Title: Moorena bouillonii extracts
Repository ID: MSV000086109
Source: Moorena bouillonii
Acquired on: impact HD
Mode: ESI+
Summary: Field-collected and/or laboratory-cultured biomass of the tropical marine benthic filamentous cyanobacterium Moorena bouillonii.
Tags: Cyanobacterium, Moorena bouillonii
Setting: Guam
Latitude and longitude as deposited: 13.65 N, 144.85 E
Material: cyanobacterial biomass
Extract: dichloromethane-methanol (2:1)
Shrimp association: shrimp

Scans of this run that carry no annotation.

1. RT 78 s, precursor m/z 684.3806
150.0686 (5), 156.0797 (8), 164.0855 (30), 165.0889 (4), 224.1483 (3), 248.1138 (97), 249.1174 (16), 276.1104 (100), 277.1142 (18), 403.2164 (56), 404.2195 (15), 446.2959 (4), 530.3192 (24), 531.3239 (8)

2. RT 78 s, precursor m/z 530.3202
100.0832 (4), 146.0934 (3), 164.0855 (53), 165.0885 (5), 224.1487 (3), 248.1136 (100), 249.1166 (15), 276.1103 (49), 277.1133 (8), 403.2169 (20), 404.2248 (5), 406.2143 (21), 407.2191 (3), 530.3187 (4)

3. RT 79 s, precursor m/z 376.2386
91.0232 (2), 105.0421 (3), 117.0429 (3), 168.0790 (3), 217.0839 (3), 229.0838 (3), 245.0832 (2), 249.1320 (100), 250.1359 (10), 376.2383 (65)

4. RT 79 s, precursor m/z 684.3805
128.0816 (3), 156.0797 (8), 164.0856 (31), 165.0889 (3), 224.1481 (3), 248.1138 (100), 249.1171 (17), 276.1107 (97), 277.1136 (18), 403.2166 (56), 404.2197 (15), 446.2964 (4), 530.3197 (24), 531.3231 (9)

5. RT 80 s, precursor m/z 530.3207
100.0832 (4), 121.0385 (3), 146.0931 (6), 164.0856 (58), 165.0884 (6), 224.1469 (5), 248.1136 (100), 249.1176 (19), 276.1103 (53), 277.1136 (9), 403.2166 (19), 404.2244 (5), 406.2144 (21), 530.3145 (6)

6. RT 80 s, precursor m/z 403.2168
100.0828 (5), 105.0400 (4), 117.0419 (4), 149.0607 (3), 164.0858 (100), 165.0885 (10), 248.1134 (41), 249.1177 (10), 276.1109 (8), 278.1609 (4), 307.1267 (8), 309.1635 (5), 325.1377 (5), 327.1748 (4)

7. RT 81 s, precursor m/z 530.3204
100.0826 (5), 146.0934 (6), 164.0852 (59), 165.0890 (5), 248.1139 (100), 249.1176 (16), 276.1109 (50), 277.1132 (9), 401.0699 (5), 403.2165 (18), 404.2253 (8), 406.2148 (22), 470.2844 (5), 530.3152 (10)

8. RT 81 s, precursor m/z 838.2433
171.9851 (4), 196.0244 (6), 214.0371 (7), 376.1123 (7), 742.2458 (25), 743.2499 (8), 776.2085 (6), 778.2228 (61), 779.2264 (27), 780.2200 (32), 781.2247 (12), 802.2694 (4), 836.2230 (7), 838.2447 (100)

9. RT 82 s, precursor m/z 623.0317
171.0446 (6), 289.9318 (5), 331.9440 (10), 351.9525 (8), 393.9641 (20), 413.9712 (12), 415.9671 (12), 455.9832 (18), 475.9902 (18), 477.9862 (33), 540.0046 (87), 541.0061 (12), 558.0152 (28), 623.0316 (100)

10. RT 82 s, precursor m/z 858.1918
355.1571 (8), 373.1688 (28), 438.3274 (18), 482.2590 (9), 762.1918 (69), 763.1950 (27), 764.1899 (27), 765.1890 (9), 798.1736 (13), 800.1669 (10), 822.2139 (77), 823.2173 (29), 824.2129 (30), 858.1918 (100)

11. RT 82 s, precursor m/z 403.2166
105.0427 (6), 121.0374 (10), 133.0761 (5), 164.0859 (100), 165.0879 (11), 190.0671 (7), 248.1125 (56), 249.1157 (7), 276.1104 (5), 278.1644 (5), 309.1644 (7), 325.1365 (8), 327.1737 (7), 401.2247 (5)

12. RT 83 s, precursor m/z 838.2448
376.1130 (8), 389.1074 (5), 698.2592 (4), 742.2476 (29), 743.2506 (10), 744.2486 (4), 776.2023 (4), 778.2222 (68), 779.2263 (27), 780.2216 (32), 781.2249 (11), 802.2667 (5), 836.2244 (6), 838.2451 (100)

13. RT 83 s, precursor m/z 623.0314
171.0443 (5), 289.9321 (6), 331.9443 (10), 351.9510 (7), 393.9642 (18), 413.9702 (12), 415.9671 (10), 455.9830 (14), 475.9908 (20), 477.9864 (34), 540.0045 (87), 541.0073 (9), 558.0153 (27), 623.0319 (100)

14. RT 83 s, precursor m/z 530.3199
100.0828 (19), 146.0937 (12), 164.0855 (59), 200.1458 (7), 248.1138 (100), 249.1174 (20), 276.1107 (48), 277.1131 (8), 403.2173 (18), 404.2330 (56), 405.2368 (10), 406.2142 (23), 470.2835 (27), 471.2880 (12)

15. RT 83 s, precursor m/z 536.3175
150.0693 (5), 161.0383 (4), 261.1328 (4), 293.1612 (16), 377.1862 (100), 378.1911 (22), 406.2158 (4), 406.2461 (4), 409.2134 (73), 410.2172 (16), 420.2664 (5), 504.2903 (30), 505.2923 (11), 536.3171 (79)

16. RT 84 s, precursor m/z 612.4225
84.9971 (39), 100.0830 (48), 155.0476 (23), 156.1160 (38), 157.0640 (35), 183.0454 (11), 185.0613 (42), 199.0779 (8), 282.1578 (12), 284.1733 (13), 310.1546 (24), 312.1700 (100), 313.1730 (18), 326.1866 (21)

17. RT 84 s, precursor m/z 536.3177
150.0683 (3), 161.0378 (3), 261.1328 (4), 293.1613 (15), 377.1865 (100), 378.1902 (22), 391.2021 (3), 406.2489 (5), 409.2138 (72), 410.2171 (16), 420.2690 (5), 504.2906 (30), 505.2934 (8), 536.3174 (78)

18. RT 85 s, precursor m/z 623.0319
289.9305 (5), 331.9442 (9), 351.9509 (7), 393.9639 (18), 413.9707 (10), 415.9672 (11), 455.9830 (17), 457.9793 (5), 475.9910 (18), 477.9855 (30), 540.0036 (84), 541.0079 (10), 558.0146 (28), 623.0320 (100)

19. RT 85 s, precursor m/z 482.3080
100.0826 (52), 119.0583 (8), 133.0759 (9), 145.0770 (9), 146.0941 (100), 147.0943 (20), 175.1277 (15), 179.1227 (11), 185.1120 (8), 203.1248 (14), 221.1367 (12), 239.1489 (13), 384.2661 (63), 385.2691 (11)

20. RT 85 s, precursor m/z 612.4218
84.9970 (40), 100.0827 (58), 155.0479 (37), 156.1161 (55), 157.0636 (30), 183.0451 (19), 185.0608 (48), 210.1316 (18), 282.1580 (18), 284.1731 (16), 310.1542 (44), 312.1695 (100), 313.1722 (23), 326.1851 (23)

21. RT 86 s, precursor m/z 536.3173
161.0381 (3), 261.1322 (6), 293.1603 (12), 377.1866 (100), 378.1904 (25), 406.2494 (6), 409.2134 (70), 410.2181 (16), 411.2193 (3), 420.2663 (3), 504.2907 (30), 505.2941 (9), 533.3492 (3), 536.3175 (71)

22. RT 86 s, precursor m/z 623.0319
289.9304 (6), 331.9444 (11), 351.9521 (7), 393.9644 (23), 413.9718 (13), 415.9666 (14), 455.9834 (17), 457.9785 (6), 475.9906 (22), 477.9851 (35), 540.0046 (94), 541.0062 (10), 558.0145 (31), 623.0319 (100)

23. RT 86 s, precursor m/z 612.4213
84.9969 (39), 100.0826 (51), 155.0482 (34), 156.1166 (44), 157.0637 (28), 183.0456 (19), 185.0611 (48), 199.0780 (9), 210.1319 (36), 282.1574 (13), 310.1543 (39), 312.1705 (100), 313.1741 (16), 326.1863 (14)

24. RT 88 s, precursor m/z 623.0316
210.1316 (12), 289.9318 (7), 331.9441 (11), 351.9518 (8), 393.9639 (22), 413.9714 (15), 415.9662 (13), 455.9836 (20), 475.9903 (21), 477.9859 (39), 540.0042 (97), 541.0061 (9), 558.0148 (33), 623.0316 (100)

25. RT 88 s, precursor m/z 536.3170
261.1333 (6), 293.1613 (14), 377.1857 (100), 378.1901 (24), 406.2502 (16), 407.2545 (6), 409.2139 (65), 410.2159 (15), 420.2668 (8), 504.2893 (29), 505.2919 (9), 533.3526 (7), 534.3546 (4), 536.3171 (75)

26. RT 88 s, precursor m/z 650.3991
140.9915 (3), 156.1154 (3), 210.1314 (16), 232.1153 (4), 241.0538 (34), 242.0567 (3), 255.0707 (6), 368.1599 (39), 369.1614 (8), 382.1769 (6), 479.2685 (4), 495.2663 (25), 496.2688 (6), 650.3990 (100)

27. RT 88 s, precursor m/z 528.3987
100.0828 (100), 101.0863 (9), 135.0553 (8), 146.0956 (4), 156.1162 (33), 200.1461 (82), 201.1497 (10), 228.1432 (86), 229.1471 (13), 248.1133 (4), 301.2371 (4), 404.2345 (23), 406.2505 (8), 470.2852 (14)

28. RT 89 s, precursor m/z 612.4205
84.9969 (38), 100.0828 (43), 155.0478 (29), 156.1159 (41), 157.0639 (31), 183.0461 (14), 185.0611 (48), 210.1313 (66), 282.1569 (14), 284.1728 (13), 310.1535 (26), 312.1701 (100), 313.1744 (17), 326.1855 (16)

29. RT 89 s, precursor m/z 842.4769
272.1153 (12), 311.2227 (15), 357.1727 (100), 358.1761 (22), 405.1414 (34), 406.1449 (8), 438.3277 (33), 439.3302 (9), 484.2773 (23), 485.2800 (8), 532.2445 (8), 808.2340 (31), 809.2377 (12), 810.2331 (10)

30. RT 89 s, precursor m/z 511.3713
100.0827 (25), 113.0320 (100), 146.0941 (32), 254.1981 (38), 272.2093 (79), 334.2289 (15), 352.2396 (15), 366.2559 (26), 381.3044 (21), 384.2675 (17), 399.3149 (82), 400.3183 (21), 493.3605 (12), 511.3707 (18)

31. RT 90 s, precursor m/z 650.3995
140.9915 (4), 156.1164 (4), 210.1318 (16), 224.1483 (4), 232.1160 (4), 241.0532 (32), 242.0569 (4), 255.0697 (8), 368.1602 (35), 369.1642 (9), 382.1772 (7), 495.2646 (26), 496.2677 (7), 650.3990 (100)

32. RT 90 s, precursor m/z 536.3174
293.1610 (6), 377.1868 (37), 378.1900 (10), 388.2384 (5), 406.2500 (100), 407.2542 (31), 408.2581 (4), 409.2131 (29), 410.2167 (7), 504.2911 (11), 505.2949 (4), 533.3538 (43), 534.3569 (28), 536.3167 (30)

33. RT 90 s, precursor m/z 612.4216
84.9971 (41), 100.0828 (47), 155.0475 (21), 156.1159 (35), 157.0643 (29), 183.0459 (10), 185.0616 (46), 210.1315 (75), 224.1477 (14), 284.1727 (12), 310.1536 (23), 312.1702 (100), 313.1736 (19), 326.1858 (13)

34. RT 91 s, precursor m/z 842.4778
244.1188 (7), 272.1158 (13), 311.2227 (14), 357.1730 (100), 358.1762 (24), 405.1418 (33), 406.1448 (8), 438.3280 (33), 439.3318 (9), 484.2776 (23), 485.2808 (8), 532.2453 (8), 808.2350 (19), 809.2391 (7)

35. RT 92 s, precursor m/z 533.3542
100.0829 (3), 377.1859 (5), 388.2397 (4), 404.2344 (8), 406.2502 (100), 407.2538 (26), 408.2554 (3), 409.2119 (3), 531.3372 (7), 533.3541 (51)

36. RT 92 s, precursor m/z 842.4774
156.0796 (6), 244.1184 (7), 272.1157 (13), 311.2224 (15), 357.1727 (100), 358.1762 (23), 405.1416 (31), 406.1449 (8), 438.3279 (32), 439.3311 (9), 484.2774 (23), 485.2805 (7), 532.2453 (7), 808.2344 (15)

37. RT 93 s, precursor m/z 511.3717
100.0831 (17), 113.0323 (100), 236.1860 (12), 254.1976 (39), 272.2096 (78), 273.2124 (13), 334.2288 (15), 352.2398 (14), 366.2565 (16), 381.3040 (22), 384.2672 (12), 399.3158 (80), 400.3190 (19), 511.3713 (15)

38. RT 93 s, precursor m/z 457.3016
109.0733 (3), 135.0566 (2), 136.0511 (54), 137.0547 (5), 153.0796 (14), 168.0809 (100), 169.0842 (12), 185.1089 (53), 186.1120 (7), 289.1783 (3), 319.1922 (4), 321.2073 (52), 322.2107 (12), 354.2112 (3)

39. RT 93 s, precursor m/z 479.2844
100.0830 (1), 146.0946 (1), 166.0628 (1), 236.1857 (1), 238.0887 (1), 341.1757 (2), 342.1788 (1), 343.1904 (20), 344.1940 (5), 345.1955 (1), 477.2690 (9), 477.3665 (1), 479.2843 (100)

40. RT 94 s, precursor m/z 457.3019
95.0557 (2), 109.0733 (3), 135.0564 (2), 136.0513 (51), 137.0548 (5), 153.0797 (12), 168.0809 (100), 169.0843 (11), 185.1092 (51), 186.1123 (6), 289.1797 (2), 319.1928 (4), 321.2073 (46), 322.2106 (11)

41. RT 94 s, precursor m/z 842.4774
156.0797 (7), 244.1185 (7), 272.1156 (12), 311.2227 (14), 357.1729 (100), 358.1763 (23), 405.1416 (34), 406.1446 (9), 438.3280 (33), 439.3308 (9), 484.2774 (23), 485.2812 (7), 532.2451 (8), 808.2345 (14)

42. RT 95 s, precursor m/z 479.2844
238.0895 (1), 327.1597 (1), 341.1752 (2), 343.1901 (21), 344.1931 (5), 345.1973 (1), 477.2688 (7), 479.2842 (100)

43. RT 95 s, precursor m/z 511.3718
100.0830 (17), 113.0323 (100), 146.0938 (13), 236.1857 (13), 254.1977 (40), 272.2092 (81), 273.2131 (16), 334.2277 (16), 352.2386 (15), 366.2556 (21), 381.3033 (23), 399.3158 (82), 400.3188 (25), 511.3712 (19)

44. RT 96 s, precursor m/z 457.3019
95.0554 (2), 108.0528 (2), 109.0733 (3), 136.0512 (52), 137.0552 (5), 153.0797 (12), 168.0809 (100), 169.0842 (11), 185.1090 (50), 186.1120 (6), 289.1797 (2), 319.1912 (2), 321.2071 (46), 322.2104 (10)

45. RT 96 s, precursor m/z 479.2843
100.0829 (1), 146.0940 (1), 238.0893 (1), 341.1751 (1), 343.1905 (22), 344.1934 (5), 345.1946 (1), 477.2683 (6), 479.2842 (100)

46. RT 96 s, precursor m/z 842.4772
156.0796 (7), 244.1189 (7), 272.1154 (12), 311.2225 (14), 357.1727 (100), 358.1760 (23), 405.1416 (35), 406.1447 (8), 438.3276 (33), 439.3308 (10), 484.2770 (25), 485.2810 (8), 532.2457 (8), 808.2349 (9)

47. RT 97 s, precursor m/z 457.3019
95.0557 (2), 109.0734 (3), 136.0511 (51), 137.0547 (5), 153.0796 (13), 168.0809 (100), 169.0843 (12), 185.1090 (51), 186.1124 (6), 289.1795 (2), 319.1917 (2), 321.2073 (43), 322.2104 (10)

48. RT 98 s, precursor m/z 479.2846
100.0829 (2), 113.0320 (1), 146.0948 (2), 147.0955 (1), 236.1840 (1), 254.1968 (1), 327.1582 (1), 341.1750 (2), 343.1904 (22), 344.1943 (5), 345.1968 (1), 477.2690 (6), 477.3620 (1), 479.2841 (100)

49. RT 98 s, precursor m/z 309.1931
81.0389 (11), 93.0408 (9), 95.0558 (12), 107.0572 (7), 109.0728 (6), 135.0916 (7), 168.1187 (13), 233.1751 (13), 235.1152 (71), 250.2024 (67), 251.2056 (13), 257.0902 (7), 268.2137 (100), 269.2185 (22)

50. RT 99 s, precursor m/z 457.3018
95.0557 (2), 109.0732 (3), 136.0511 (51), 137.0547 (5), 153.0796 (12), 168.0808 (100), 169.0844 (11), 185.1090 (52), 186.1125 (6), 289.1791 (3), 319.1907 (3), 321.2069 (49), 322.2099 (11)

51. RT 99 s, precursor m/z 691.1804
86.0651 (13), 180.0276 (11), 193.0251 (16), 198.0402 (94), 199.0420 (13), 200.0198 (29), 211.0362 (80), 215.0679 (100), 216.0711 (11), 239.0332 (41), 435.1101 (16), 453.1252 (28), 455.1285 (9), 691.1794 (21)

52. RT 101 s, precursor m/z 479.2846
100.0830 (2), 146.0943 (5), 147.0943 (1), 175.1285 (1), 203.1258 (1), 236.1845 (1), 336.2434 (1), 341.1740 (1), 343.1904 (21), 344.1942 (4), 460.1996 (1), 462.1987 (1), 477.2687 (6), 479.2841 (100)

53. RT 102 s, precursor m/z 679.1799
121.0749 (48), 157.0558 (31), 184.0233 (67), 201.0512 (100), 357.0954 (44), 383.0775 (44), 385.0906 (33), 393.0736 (32), 401.0883 (57), 585.1597 (65), 587.1568 (26), 621.1366 (69), 622.1400 (23), 623.1343 (53)

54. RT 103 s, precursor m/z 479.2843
99.0149 (2), 100.0830 (6), 105.0412 (1), 146.0942 (9), 147.0951 (2), 175.1285 (2), 236.1839 (2), 254.1972 (2), 343.1901 (19), 344.1932 (5), 460.2023 (2), 462.2005 (2), 477.2697 (4), 479.2844 (100)

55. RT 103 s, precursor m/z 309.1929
81.0382 (9), 93.0408 (9), 95.0559 (22), 121.0753 (10), 135.0913 (10), 149.0709 (13), 168.1172 (13), 233.1740 (11), 235.1155 (53), 250.2026 (49), 251.2049 (12), 268.2138 (100), 269.2178 (19), 307.1487 (9)

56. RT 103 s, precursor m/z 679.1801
121.0749 (56), 157.0559 (36), 164.0857 (23), 184.0232 (74), 201.0515 (100), 357.0958 (46), 383.0772 (42), 385.0908 (30), 393.0738 (33), 401.0887 (54), 585.1600 (56), 587.1576 (24), 621.1375 (60), 623.1346 (46)

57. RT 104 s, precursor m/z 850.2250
126.0655 (84), 171.9856 (95), 182.0076 (89), 196.0244 (53), 200.0197 (100), 214.0362 (51), 353.0178 (68), 566.1614 (66), 577.0614 (77), 579.0599 (58), 754.2265 (71), 790.2022 (81), 792.1996 (74), 850.2249 (70)

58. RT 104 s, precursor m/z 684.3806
99.0148 (33), 121.0749 (22), 164.0857 (94), 184.0232 (30), 201.0512 (38), 290.1271 (100), 291.1306 (19), 383.0769 (15), 395.0714 (17), 401.0890 (18), 403.2163 (23), 530.3206 (26), 587.1575 (21), 623.1348 (27)

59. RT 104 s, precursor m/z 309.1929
81.0380 (13), 93.0400 (9), 95.0552 (9), 109.0736 (8), 121.0750 (6), 168.1164 (12), 233.1753 (10), 235.1152 (56), 249.0776 (6), 250.2029 (57), 251.2039 (11), 268.2138 (100), 269.2163 (13), 307.1501 (9)

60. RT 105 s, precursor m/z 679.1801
121.0749 (56), 157.0557 (39), 164.0858 (30), 184.0231 (73), 201.0513 (100), 290.1269 (26), 357.0952 (45), 383.0767 (44), 385.0907 (32), 393.0739 (33), 401.0891 (54), 585.1591 (61), 621.1367 (62), 623.1339 (50)
